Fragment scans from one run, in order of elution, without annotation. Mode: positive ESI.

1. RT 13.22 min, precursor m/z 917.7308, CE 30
VS (>50%): 184.0730 | M (4-15%): 114.1321 528.6596 128.0934 113.0449

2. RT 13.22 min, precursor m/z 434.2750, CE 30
VS (>50%): 100.9649 397.2950 113.1096 367.0345 100.9935

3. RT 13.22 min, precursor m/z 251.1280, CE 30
VS (>50%): 133.8304 144.0728 108.8526 72.9944 208.0348 195.2244

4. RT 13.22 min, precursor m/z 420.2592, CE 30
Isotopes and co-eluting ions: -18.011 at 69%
VS (>50%): 116.8994 381.9672 142.9666 59.0621

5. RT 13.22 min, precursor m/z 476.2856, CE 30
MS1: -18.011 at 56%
VS (>50%): 182.0121 58.3203 97.5944 180.4624 57.8876 183.4976 90.6668

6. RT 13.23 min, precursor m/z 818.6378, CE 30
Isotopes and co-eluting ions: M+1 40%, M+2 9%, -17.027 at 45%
VS (>50%): 184.0733 | M (4-15%): 114.8093 270.0709 147.3240

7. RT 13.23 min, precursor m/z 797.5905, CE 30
VS (>50%): 184.0731 | M (4-15%): 86.0963 | W (<4%): 146.9818 625.5156

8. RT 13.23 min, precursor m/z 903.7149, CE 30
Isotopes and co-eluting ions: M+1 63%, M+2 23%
VS (>50%): 184.0731 | M (4-15%): 504.3515 786.6058 301.0124 300.0147 | W (<4%): 425.0163 224.8505 99.9172 112.9958 133.0475 95.9755

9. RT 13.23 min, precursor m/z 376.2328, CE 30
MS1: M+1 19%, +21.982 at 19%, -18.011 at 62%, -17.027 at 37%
VS (>50%): 135.1306 338.9980 88.1117 283.2862

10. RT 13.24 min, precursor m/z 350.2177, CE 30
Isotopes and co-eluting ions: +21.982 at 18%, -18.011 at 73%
VS (>50%): 151.3162 69.9015

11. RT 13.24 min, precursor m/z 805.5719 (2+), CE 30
VS (>50%): 184.0732 504.3465 | S (15-50%): 505.3472 824.5334 445.2765 313.8863

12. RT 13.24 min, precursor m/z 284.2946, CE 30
VS (>50%): 284.2960 59.2836 104.2118 66.9002 92.5036 92.6309 79.6362

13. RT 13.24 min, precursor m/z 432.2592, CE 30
VS (>50%): 88.1122 233.1179 71.6384 74.3640

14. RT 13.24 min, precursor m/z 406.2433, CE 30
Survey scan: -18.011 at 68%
VS (>50%): 137.8004 218.3028 156.0615

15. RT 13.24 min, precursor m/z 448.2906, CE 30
VS (>50%): 129.6784 57.6705 156.9556 204.4965 63.1408 72.4037

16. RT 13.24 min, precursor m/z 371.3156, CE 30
VS (>50%): 281.3742 177.7622 78.8961 235.8369 79.8911

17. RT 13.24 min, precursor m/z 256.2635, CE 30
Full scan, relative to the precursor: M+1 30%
VS (>50%): 256.2650 | S (15-50%): 138.8916 82.8965 89.9116 239.7731

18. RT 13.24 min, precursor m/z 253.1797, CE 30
VS (>50%): 73.3057 76.3425

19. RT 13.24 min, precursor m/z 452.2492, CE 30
VS (>50%): 133.0860 239.1498 89.0598 105.0505

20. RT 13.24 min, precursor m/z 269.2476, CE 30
VS (>50%): 259.3828 175.2580 79.8766 84.9893

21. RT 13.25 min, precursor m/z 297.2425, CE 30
VS (>50%): 93.3626 77.8627 175.9322 56.1109 172.9318

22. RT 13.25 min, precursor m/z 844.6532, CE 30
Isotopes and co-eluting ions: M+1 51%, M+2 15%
VS (>50%): 184.0731 | M (4-15%): 786.6014

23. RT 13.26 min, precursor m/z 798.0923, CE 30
VS (>50%): 184.0733 | W (<4%): 86.0963

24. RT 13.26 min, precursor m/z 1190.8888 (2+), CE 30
VS (>50%): 184.0730 | S (15-50%): 808.5805 504.3452 809.5920 625.5190 786.6071 749.5139 | M (4-15%): 603.5487 750.5162 665.5198 626.5190 1209.4977

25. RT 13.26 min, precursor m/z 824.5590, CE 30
VS (>50%): 184.0732

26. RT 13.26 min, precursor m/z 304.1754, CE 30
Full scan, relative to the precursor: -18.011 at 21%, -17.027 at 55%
VS (>50%): 97.0649 184.0385 149.2179 117.2211 65.5137 92.4076 137.9873 80.2896

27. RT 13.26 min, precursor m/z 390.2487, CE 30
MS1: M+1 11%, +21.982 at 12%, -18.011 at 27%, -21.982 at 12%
VS (>50%): 149.0233 | S (15-50%): 57.0700 59.2959 | M (4-15%): 67.8466 302.4862 305.2320

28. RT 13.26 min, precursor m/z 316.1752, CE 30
VS (>50%): 124.3238 72.5994 204.3990 83.4427 75.6592 180.3789 75.6657

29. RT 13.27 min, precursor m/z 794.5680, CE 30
VS (>50%): 184.0732 605.5510 | S (15-50%): 653.5529 | M (4-15%): 611.5029 95.0851 557.5429

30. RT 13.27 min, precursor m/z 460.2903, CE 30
VS (>50%): 159.0643 383.3115 283.7053 101.7263 118.3027 104.8237 80.6335

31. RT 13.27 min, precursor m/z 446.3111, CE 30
VS (>50%): 88.1116 374.4492 157.0680 259.2706

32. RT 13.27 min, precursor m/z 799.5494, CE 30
VS (>50%): 184.0732 | M (4-15%): 185.0766 | W (<4%): 86.0962

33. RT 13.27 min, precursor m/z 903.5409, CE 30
VS (>50%): 184.0733 | M (4-15%): 504.3459 786.6039 301.0132 300.0141 172.1436 903.5355 505.3587 | W (<4%): 892.0372 513.7973 743.0271 143.1242 402.7953

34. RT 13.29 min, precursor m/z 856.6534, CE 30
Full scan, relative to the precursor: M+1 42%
VS (>50%): 184.0730 | M (4-15%): 736.3077 383.1584 647.4285 363.0445 110.8565 177.8438

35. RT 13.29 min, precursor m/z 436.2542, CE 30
VS (>50%): 149.0239 | S (15-50%): 195.9329 406.4104 175.9677

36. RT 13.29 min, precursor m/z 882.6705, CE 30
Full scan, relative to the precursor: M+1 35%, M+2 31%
VS (>50%): 184.0733 | S (15-50%): 345.5805 | M (4-15%): 185.5687 105.8554

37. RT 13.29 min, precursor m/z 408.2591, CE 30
VS (>50%): 308.4441 258.5105 168.5010 396.8191 60.5662

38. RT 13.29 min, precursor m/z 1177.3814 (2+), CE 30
VS (>50%): 184.0736 | S (15-50%): 913.7865 259.7072 348.3101 435.0667 586.4083 411.4217 298.2914

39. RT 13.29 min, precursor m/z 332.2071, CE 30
VS (>50%): 88.1123 109.2705 166.6822 66.0535 90.2114

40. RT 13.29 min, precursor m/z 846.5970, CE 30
VS (>50%): 184.0732 | S (15-50%): 185.0764 663.5341 | M (4-15%): 146.9818 788.6111 186.0788 641.5517 846.5945 | W (<4%): 125.0005 426.3518

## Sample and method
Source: Caenorhabditis elegans
Mass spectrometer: Thermo Orbitrap ID-X Tribrid
This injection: method: positive mode lipidomics, C18; medium: NGM plates with OP50, 51 mM NaCl; material: whole worms (day 1 adults); time: day 1 adult; genotype: wild type; sample source: C.Elegans tissue
Study: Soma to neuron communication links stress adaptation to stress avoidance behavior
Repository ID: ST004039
